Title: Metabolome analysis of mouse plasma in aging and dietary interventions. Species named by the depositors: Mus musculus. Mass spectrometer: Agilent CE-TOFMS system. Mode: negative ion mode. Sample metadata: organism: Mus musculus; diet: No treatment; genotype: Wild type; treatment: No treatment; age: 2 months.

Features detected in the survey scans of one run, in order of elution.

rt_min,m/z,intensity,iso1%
1.56,60.668,3.6e3,-
1.56,92.263,2.7e3,-
1.56,121.406,2.2e3,-
1.57,60.717,3.3e3,-
1.57,121.463,2.0e3,-
1.57,61.783,1.5e3,-
1.59,120.173,8.4e3,-
1.59,58.713,4.4e3,-
1.59,121.252,2.4e3,-
1.59,75.981,1.9e3,-
1.59,61.646,1.7e3,-
1.60,58.874,4.2e3,-
1.61,58.941,5.0e3,-
1.61,60.586,3.9e3,-
1.61,120.944,2.9e3,-
1.61,194.984,1.6e3,-
1.62,120.523,4.2e3,-
1.62,96.969,1.5e3,-
1.63,62.089,1.6e3,-
1.63,61.884,1.5e3,-
1.65,60.297,5.6e3,-
1.65,58.833,4.5e3,-
1.65,60.527,3.9e3,-
1.66,119.808,1.0e4,-
1.66,118.299,2.3e3,-
1.67,58.633,3.9e3,-
1.67,61.664,1.7e3,-
1.71,120.805,3.2e3,-
1.71,92.492,1.6e3,-
1.72,119.898,8.5e3,-
1.72,58.660,4.1e3,-
1.72,123.993,2.3e3,-
1.72,118.755,1.8e3,-
1.72,61.705,1.6e3,-
1.72,61.874,1.5e3,-
1.73,121.265,2.3e3,-
1.74,121.432,2.1e3,-
1.74,194.984,1.5e3,-
1.75,58.820,4.5e3,-
1.75,60.473,4.4e3,-
1.76,61.386,2.0e3,-
1.76,121.477,2.0e3,-
1.78,58.687,4.2e3,-
1.79,682.024,2.1e3,-
1.80,58.941,5.0e3,-
1.80,58.590,3.6e3,-
1.80,121.176,2.7e3,-
1.80,194.988,1.5e3,-
1.82,60.211,7.0e3,-
1.82,118.387,2.3e3,-
1.82,118.768,1.8e3,-
1.84,59.949,8.0e3,-
1.85,60.356,5.3e3,-
1.86,118.331,2.2e3,-
1.86,96.969,1.6e3,-
1.88,60.374,4.9e3,-
1.88,118.072,2.1e3,-
1.88,144.991,1.5e3,-
1.89,120.173,8.2e3,-
1.89,60.709,3.3e3,-
1.89,120.945,2.8e3,-
1.89,121.445,2.1e3,-
1.89,62.066,1.5e3,-
1.90,58.900,4.4e3,-
1.90,60.663,3.5e3,-
1.90,60.686,3.4e3,-
1.90,120.766,3.1e3,-
1.91,60.121,9.6e3,-
1.91,61.367,2.1e3,-
1.92,120.204,7.9e3,-
1.92,92.130,7.4e3,-
1.92,77.022,2.1e3,-
1.93,121.316,2.3e3,-
1.93,123.998,2.1e3,-
1.93,92.503,1.6e3,-
1.94,122.042,3.1e3,-
1.94,121.201,2.6e3,-
1.94,121.227,2.5e3,-
1.98,58.793,4.6e3,-
1.98,118.615,2.0e3,-
1.99,59.982,1.3e4,-
1.99,60.166,7.3e3,-
2.00,60.297,5.6e3,-
2.01,92.162,6.7e3,-
2.02,121.143,3.0e3,-
2.02,94.018,2.8e3,-
2.02,60.917,2.7e3,-
2.03,119.776,1.1e4,-
2.04,59.787,1.1e4,-
2.04,121.489,2.0e3,-
2.05,121.701,1.8e3,-
2.08,94.016,3.6e3,-
2.08,60.944,2.6e3,-
2.08,123.993,2.2e3,-
2.09,59.814,1.0e4,-
2.10,120.319,5.8e3,-
2.10,58.682,4.1e3,-
2.11,61.235,2.3e3,-
2.12,120.376,5.2e3,-
2.12,61.162,2.6e3,-
2.13,59.978,1.3e4,-
2.13,60.536,3.9e3,-
2.13,120.945,2.7e3,-
2.13,137.047,1.7e3,-
2.13,61.691,1.5e3,-
2.14,59.706,1.4e4,-
2.14,58.589,3.7e3,-
2.14,60.772,3.1e3,-
2.14,121.932,1.6e3,-
2.15,60.257,6.1e3,-
2.15,92.335,2.4e3,-
2.18,58.892,4.2e3,-
2.18,120.785,3.3e3,-
2.18,120.862,3.0e3,-
2.18,77.996,2.9e3,-
2.18,121.567,2.0e3,-
2.19,60.478,4.4e3,-
2.19,92.195,3.6e3,-
2.19,60.953,2.8e3,-
2.20,121.611,1.7e3,-
2.21,60.346,5.2e3,-
2.21,58.811,4.5e3,-
2.21,60.872,2.8e3,-
2.21,121.971,1.4e3,-
2.23,60.261,6.3e3,-
2.28,60.681,3.4e3,-
2.29,120.715,3.3e3,-
2.29,120.747,3.3e3,-
2.29,121.874,1.5e3,-
2.30,60.527,4.0e3,-
2.30,92.352,2.2e3,-
2.31,58.918,4.3e3,-
2.31,134.043,2.2e3,-
2.33,59.922,8.4e3,-
2.33,60.328,5.5e3,-
2.37,59.940,8.1e3,-
2.37,120.229,6.9e3,-
2.38,58.704,4.4e3,-
2.38,58.660,4.2e3,-
2.38,123.998,2.2e3,-
2.38,121.906,1.4e3,-
2.39,60.758,3.4e3,-
2.39,60.944,2.7e3,-
2.39,60.963,2.7e3,-
2.39,61.504,1.9e3,-
2.39,61.627,1.8e3,-
2.43,58.607,3.6e3,-
2.44,60.166,7.4e3,-
2.44,77.999,2.9e3,-
2.45,62.098,1.5e3,-
2.47,119.885,8.7e3,-
2.47,58.678,4.1e3,-
2.47,118.299,2.2e3,-
2.47,121.958,1.4e3,-
2.48,59.769,1.2e4,-
2.48,58.771,4.5e3,-
2.48,61.335,2.2e3,-
2.48,61.701,1.7e3,-
2.48,121.765,1.6e3,-
2.49,62.094,1.5e3,-
2.51,120.740,3.3e3,-
2.52,60.446,4.7e3,-
2.52,58.559,3.2e3,-
2.54,118.901,1.7e3,-
2.55,123.993,2.3e3,-
2.57,60.600,3.8e3,-
2.58,118.577,2.0e3,-
2.58,121.932,1.4e3,-
2.59,59.982,1.3e4,-
2.59,92.130,7.7e3,-
2.59,58.615,3.7e3,-
2.59,92.359,2.4e3,-
2.60,58.767,4.4e3,-
2.62,61.163,2.5e3,-
2.63,59.796,1.1e4,-
2.63,60.459,4.6e3,-
2.63,58.660,4.3e3,-
2.63,58.514,2.9e3,-
2.63,121.303,2.3e3,-
2.64,119.853,9.5e3,-
2.64,120.319,5.7e3,-
2.64,120.868,3.0e3,-
2.65,60.945,2.8e3,-
2.67,94.016,3.7e3,-
2.67,682.028,2.1e3,-
2.67,75.983,1.6e3,-
2.68,122.118,1.4e3,-
2.70,134.044,2.1e3,-
2.71,121.143,3.0e3,-
2.72,61.089,3.5e3,-
2.72,123.989,2.6e3,-
2.72,61.194,2.5e3,-
2.72,194.988,1.6e3,-
2.73,59.982,1.3e4,-
2.74,120.721,3.4e3,-
2.74,121.483,2.1e3,-
2.74,118.046,1.9e3,-
2.74,96.969,1.5e3,-
2.75,106.025,2.0e3,-
2.75,61.677,1.7e3,-
